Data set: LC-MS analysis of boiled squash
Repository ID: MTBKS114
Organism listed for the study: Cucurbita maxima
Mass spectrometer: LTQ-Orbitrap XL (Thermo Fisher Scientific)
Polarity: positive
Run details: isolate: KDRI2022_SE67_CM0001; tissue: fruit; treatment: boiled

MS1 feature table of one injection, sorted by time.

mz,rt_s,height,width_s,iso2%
145.050,1500,3.4e5,164,-
440.249,1500,6.7e4,9,-
677.282,1502,3.1e5,9,-
665.282,1502,2.6e5,10,8
349.201,1507,1.5e5,9,-
383.206,1511,7.1e4,9,-
645.255,1511,6.4e4,10,-
388.139,1517,1.3e5,8,-
530.259,1519,2.3e5,8,-
333.169,1519,1.7e5,8,-
351.180,1519,1.2e5,8,-
535.215,1519,8.7e4,8,-
235.170,1519,7.8e4,78,-
447.220,1523,1.0e5,9,-
295.102,1523,5.9e4,7,-
465.187,1524,1.3e5,7,-
665.282,1526,2.5e5,9,5
235.187,1526,1.2e5,15,-
235.175,1533,1.9e5,58,-
376.046,1533,7.2e4,9,-
376.029,1533,6.3e4,26,-
380.041,1533,6.0e4,207,-
443.191,1535,2.6e5,9,-
195.138,1535,1.3e5,9,-
249.060,1535,1.2e5,9,-
493.181,1535,1.1e5,7,-
483.183,1536,1.9e5,9,-
1040.513,1536,6.7e4,9,-
501.233,1538,2.8e5,9,-
519.243,1538,1.6e5,9,-
174.128,1538,1.5e5,2212,-
541.225,1538,1.2e5,9,-
307.102,1538,8.0e4,9,-
483.222,1538,6.0e4,9,-
356.207,1543,1.6e5,9,-
563.249,1545,4.6e5,9,4
603.241,1545,1.7e5,9,-
545.238,1545,1.7e5,9,-
315.195,1545,1.7e5,9,-
333.206,1545,1.3e5,9,-
640.296,1545,1.1e5,9,-
659.271,1548,9.8e4,7,-
231.076,1548,7.4e4,9,-
339.144,1548,7.2e4,7,-
1026.039,1548,6.4e4,7,-
466.265,1550,9.7e4,9,-
426.233,1555,1.7e5,8,-
391.196,1555,1.3e5,8,-
469.207,1557,1.4e5,8,-
368.191,1559,9.3e4,8,-
223.133,1559,7.7e4,12,-
111.020,1559,6.3e4,89,-
342.264,1560,1.9e5,8,-
110.020,1562,1.0e5,103,-
163.133,1567,5.0e5,12,-
634.343,1569,3.1e5,7,5
182.985,1569,1.4e5,169,16
455.264,1569,1.2e5,8,-
599.233,1574,5.0e5,9,5
616.260,1574,2.9e5,9,-
441.191,1577,2.8e5,9,-
679.257,1577,1.9e5,9,-
459.201,1577,1.4e5,9,-
393.154,1577,1.2e5,9,-
356.207,1577,6.3e4,9,-
495.222,1579,3.5e5,9,-
375.144,1579,7.3e4,9,-
1138.549,1579,5.6e4,9,-
235.174,1583,1.4e5,27,-
651.302,1584,2.6e5,9,8
534.936,1584,7.4e4,7,-
673.284,1584,6.0e4,10,-
419.191,1586,5.8e4,67,-
197.117,1588,1.5e5,10,-
498.223,1588,8.4e4,8,-
442.265,1588,7.4e4,8,-
132.004,1589,1.6e5,542,-
113.964,1589,7.9e4,103,-
158.003,1591,2.8e5,274,-
558.585,1591,7.1e4,68,-
1146.754,1593,1.8e5,452,24
141.959,1593,1.2e5,125,-
173.030,1593,1.1e5,606,-
102.128,1593,9.4e4,115,-
378.045,1593,7.7e4,79,-
235.187,1595,1.4e5,26,-
235.175,1595,1.3e5,38,-
651.302,1601,2.0e5,9,6
469.207,1601,6.0e4,7,-
235.176,1610,2.1e5,15,-
645.256,1610,7.6e4,9,-
376.029,1610,5.5e4,34,-
229.141,1613,3.8e5,12,-
371.149,1613,2.6e5,9,-
151.096,1613,7.1e4,16,-
216.159,1615,3.5e5,9,-
235.175,1615,1.6e5,34,-
198.149,1615,1.1e5,9,-
209.154,1622,3.7e5,10,-
544.275,1622,1.1e5,8,-
365.196,1624,2.0e5,8,-
538.218,1624,2.0e5,10,-
376.045,1625,6.7e4,58,-
171.149,1629,4.8e5,17,-
477.246,1629,8.0e4,7,-
317.175,1631,5.9e4,9,-
649.287,1632,5.6e4,9,-
477.233,1634,7.7e4,9,-
341.138,1637,7.8e4,10,-
619.276,1639,1.5e5,15,-
145.050,1643,3.5e5,17,-
209.081,1643,1.7e5,12,-
281.117,1648,5.9e4,8,-
179.070,1660,9.2e4,10,-
145.050,1661,3.6e5,21,-
171.149,1668,4.9e5,31,-
633.292,1687,3.0e5,12,9
488.285,1687,1.0e5,8,-
337.128,1689,1.8e5,8,-
372.165,1689,6.4e4,8,-
235.184,1690,2.6e5,8,-
158.003,1690,2.4e5,110,-
235.176,1690,1.7e5,22,-
609.296,1690,5.7e4,10,-
332.135,1696,6.1e4,7,-
171.149,1697,4.8e5,36,-
145.050,1701,3.6e5,32,-
477.233,1702,8.1e4,12,-
376.046,1702,6.1e4,44,-
255.065,1706,1.8e5,9,-
128.071,1706,1.1e5,706,-
282.021,1706,9.7e4,779,-
235.169,1716,6.5e4,56,-
534.936,1718,5.8e4,14,-
171.149,1724,4.7e5,32,-
235.185,1726,2.2e5,17,-
235.175,1726,1.9e5,49,-
247.133,1726,7.9e4,9,-
235.172,1726,7.5e4,30,-
235.174,1736,1.6e5,63,-
574.286,1738,1.7e5,8,-
145.050,1741,3.2e5,12,-
236.178,1743,1.2e5,565,-
667.236,1746,6.0e4,10,-
235.172,1751,7.4e4,10,-
401.159,1753,2.2e5,10,-
419.170,1753,1.1e5,8,-
230.175,1758,3.6e5,10,-
212.164,1758,7.8e4,10,-
1321.321,1760,7.1e4,10,-
145.050,1762,3.4e5,30,-
637.225,1770,1.5e5,10,-
171.149,1772,4.5e5,107,-
818.914,1773,7.0e4,734,-
235.169,1773,7.0e4,32,-
235.175,1780,1.5e5,32,-
209.154,1782,2.3e5,12,-
387.144,1785,5.8e4,12,-
376.046,1788,6.1e4,44,-
145.050,1795,3.3e5,28,-
158.003,1797,1.9e5,188,-
235.175,1807,1.5e5,15,-
637.225,1813,7.3e4,8,-
235.186,1817,2.0e5,85,-
145.050,1822,3.0e5,10,-
284.018,1825,9.0e4,905,-
235.190,1825,7.4e4,59,-
225.148,1830,6.8e4,12,-
645.292,1830,6.3e4,10,-
145.050,1834,3.2e5,34,-
235.170,1835,9.6e4,7,-
333.206,1840,7.2e4,12,-
235.175,1845,1.6e5,29,-
665.220,1845,6.5e4,10,-
380.041,1845,6.0e4,87,-
209.154,1850,1.2e5,12,-
191.143,1852,7.8e4,12,-
235.175,1855,2.2e5,44,-
207.138,1859,8.4e4,12,-
535.271,1859,6.6e4,10,-
145.050,1860,3.1e5,22,-
235.187,1864,1.2e5,10,-
603.184,1869,5.7e4,10,-
235.192,1877,6.6e4,62,-
294.264,1879,9.3e4,371,-
348.274,1880,5.5e4,27,-
378.045,1882,9.1e4,15,-
145.050,1884,3.0e5,105,-
525.269,1892,6.3e4,10,-
226.180,1897,1.1e5,10,-
235.175,1899,1.7e5,43,-
378.045,1904,7.7e4,23,-
469.354,1905,7.7e4,819,-
235.169,1907,7.4e4,37,-
235.176,1909,1.3e5,12,-
274.274,1910,8.7e4,7,-
365.196,1917,1.2e5,10,-
230.248,1920,6.9e4,7,-
235.168,1924,5.5e4,26,-
376.047,1927,5.5e4,85,-
235.185,1930,2.5e5,41,-
378.042,1930,1.0e5,13,-
235.175,1940,1.5e5,28,-
541.615,1947,1.7e5,357,-
376.046,1954,6.2e4,30,-
814.988,1957,1.3e5,447,-
378.044,1957,8.9e4,13,-
818.982,1957,7.5e4,445,-
430.243,1972,9.8e4,10,-
235.175,1973,1.8e5,36,-
235.186,1973,1.5e5,55,-
214.180,1973,7.8e4,18,-
477.321,1978,8.8e4,8,-
200.237,1983,1.2e5,8,-
145.050,1987,2.7e5,443,-
316.284,1990,3.2e5,8,-
258.243,1998,8.2e4,8,-
534.936,2000,6.0e4,12,-
1158.124,2003,5.9e4,20,-
1158.374,2005,7.2e4,20,-
880.700,2006,1.4e5,48,-
627.281,2006,1.2e5,10,-
880.901,2011,1.2e5,56,-
881.101,2013,8.5e4,57,-
378.043,2016,9.0e4,15,-
880.299,2016,5.5e4,54,-
1145.136,2019,1.0e5,39,-
1145.387,2019,5.6e4,29,-
880.500,2021,1.0e5,54,-
214.253,2024,3.9e5,8,-
171.149,2026,4.0e5,865,-
1144.635,2026,1.6e5,29,-
816.985,2026,1.4e5,449,-
1144.384,2026,1.4e5,31,-
812.991,2026,7.2e4,440,-
545.944,2026,5.5e4,250,-
378.044,2028,1.0e5,7,-
258.206,2034,7.9e4,10,-
235.169,2036,6.7e4,48,-
464.421,2042,1.8e5,10,-
459.488,2042,6.3e4,8,-
856.454,2044,7.0e4,10,-
235.169,2047,6.3e4,38,-
889.101,2049,8.5e4,41,-
551.853,2051,1.1e5,436,-
235.188,2051,9.6e4,26,-
534.936,2051,6.5e4,19,-
235.176,2052,1.8e5,67,-
889.702,2052,8.7e4,31,-
376.046,2052,5.9e4,61,-
235.186,2056,1.8e5,91,12
889.301,2056,1.4e5,31,-
889.502,2056,1.2e5,34,-
235.193,2056,7.9e4,8,-
235.176,2057,2.0e5,19,-
235.170,2057,6.9e4,13,-
269.076,2065,4.2e5,8,-
182.517,2066,9.5e4,18,-
195.044,2066,8.3e4,17,-
270.092,2068,8.8e4,9,-
818.412,2068,8.0e4,700,-
644.112,2069,4.1e5,12,88
564.114,2069,4.0e5,9,-
556.128,2069,2.7e5,9,-
430.077,2069,2.5e5,10,-
690.165,2069,1.5e5,9,-
422.091,2069,1.4e5,10,-
648.106,2069,1.0e5,13,-
1111.626,2069,1.0e5,32,-
270.077,2069,9.8e4,10,-
599.129,2069,6.9e4,9,52
637.079,2069,6.2e4,10,-
307.037,2071,2.6e5,17,9
314.138,2071,1.8e5,15,-
288.054,2071,1.5e5,12,-
296.040,2071,1.4e5,13,-
548.139,2071,1.0e5,9,-
1111.877,2071,6.7e4,20,-
575.110,2071,6.0e4,13,-
1111.375,2072,1.1e5,24,-
269.057,2072,9.1e4,10,-
369.005,2072,8.8e4,13,-
1111.125,2074,1.0e5,17,-
899.336,2074,1.0e5,24,-
203.030,2074,5.9e4,18,-
889.702,2082,6.0e4,30,-
889.101,2083,8.7e4,37,-
856.454,2083,8.6e4,9,-
260.222,2086,1.1e5,10,-
889.301,2088,9.4e4,42,-
1020.339,2089,1.0e5,60,-
535.271,2091,5.9e4,36,-
1020.089,2094,7.9e4,42,-
349.201,2098,2.1e5,11,-
235.189,2111,9.4e4,15,-
235.170,2114,6.7e4,57,-
1020.590,2116,8.1e4,54,-
235.191,2119,6.8e4,85,-
235.172,2119,6.8e4,15,-
199.133,2124,3.1e5,10,-
235.175,2124,2.0e5,13,-
181.122,2124,9.4e4,11,-
235.185,2126,2.9e5,11,-
378.042,2126,1.0e5,20,-
376.046,2126,7.2e4,145,28
376.029,2126,5.7e4,16,-
223.064,2130,1.0e5,16,-
228.196,2135,1.3e5,20,-
235.175,2137,1.9e5,18,-
1146.754,2137,1.2e5,113,-
235.169,2137,7.1e4,34,-
812.991,2137,6.0e4,114,-
235.175,2140,2.1e5,30,-
376.050,2140,5.6e4,80,-
235.192,2147,5.6e4,16,-
328.284,2150,2.7e5,10,-
272.222,2172,7.0e4,11,-
814.988,2176,1.4e5,116,-
235.174,2178,2.3e5,21,-
694.401,2178,1.9e5,8,7
376.028,2178,6.0e4,21,-
497.311,2178,5.7e4,10,-
699.356,2180,1.1e5,10,-
353.269,2180,7.0e4,10,-
677.374,2180,6.2e4,11,-
858.470,2196,8.5e4,10,-
432.238,2199,4.7e5,11,3
425.136,2199,3.7e5,13,8
811.309,2199,2.0e5,8,-
795.335,2199,1.4e5,8,-
995.454,2199,1.0e5,10,19
762.211,2199,8.6e4,10,82
621.353,2199,5.7e4,11,-
173.154,2201,2.3e5,20,-
287.162,2202,8.5e4,18,-
1091.816,2207,5.6e4,17,-
235.175,2209,1.7e5,41,-
1092.067,2209,1.5e5,12,-
235.191,2209,5.8e4,36,-
1092.318,2211,1.7e5,13,-
1092.819,2212,1.0e5,13,-
283.096,2214,2.6e5,10,-
302.305,2214,7.3e4,8,-
158.154,2216,3.0e5,13,-
694.401,2221,2.0e5,10,6
699.356,2221,1.6e5,10,7
353.269,2221,1.2e5,10,-
677.374,2221,8.0e4,11,-
235.174,2222,1.6e5,18,-
535.271,2222,6.4e4,33,-
816.985,2226,1.4e5,335,-
380.041,2226,6.5e4,224,-
235.176,2232,2.4e5,23,-
235.185,2232,2.1e5,23,-
376.028,2232,7.0e4,13,-
378.043,2234,1.3e5,8,-
818.982,2234,7.1e4,330,-
330.300,2235,1.0e5,8,-
476.277,2239,4.0e5,10,-
235.169,2239,6.4e4,38,-
235.175,2242,1.9e5,33,-
1147.758,2242,8.5e4,155,-
545.944,2244,5.7e4,281,-
235.186,2255,1.4e5,7,-
235.171,2262,7.8e4,31,-
235.175,2265,1.8e5,41,-
1068.843,2265,8.1e4,57,-
380.041,2265,6.2e4,54,-
1270.711,2268,3.0e5,16,-
378.042,2268,1.1e5,20,-
235.190,2268,8.5e4,64,-
953.535,2270,1.0e5,16,-
1251.933,2270,7.9e4,29,-
953.786,2271,1.2e5,18,-
954.287,2271,6.2e4,16,-
376.048,2273,5.9e4,75,-
498.259,2276,6.5e4,10,-
534.936,2284,8.8e4,42,-
235.191,2284,6.0e4,28,-
599.409,2288,3.7e5,16,8
1285.692,2289,1.0e5,116,-
1068.592,2289,8.4e4,113,-
1281.741,2291,1.0e5,98,13
1263.710,2291,9.5e4,106,-
1280.737,2299,1.5e5,104,-
615.404,2302,1.0e5,15,8
235.185,2307,2.6e5,44,-
235.174,2307,1.8e5,13,-
696.417,2307,1.2e5,10,-
701.372,2307,1.0e5,10,-
378.046,2307,7.3e4,46,-
615.498,2309,1.1e5,122,-
1069.094,2309,5.6e4,74,-
1068.341,2312,6.7e4,67,-
235.192,2325,1.0e5,21,-
376.027,2325,5.5e4,46,-
236.178,2327,1.6e5,446,-
738.507,2327,1.6e5,231,-
833.518,2327,7.5e4,336,-
235.168,2327,6.6e4,15,-
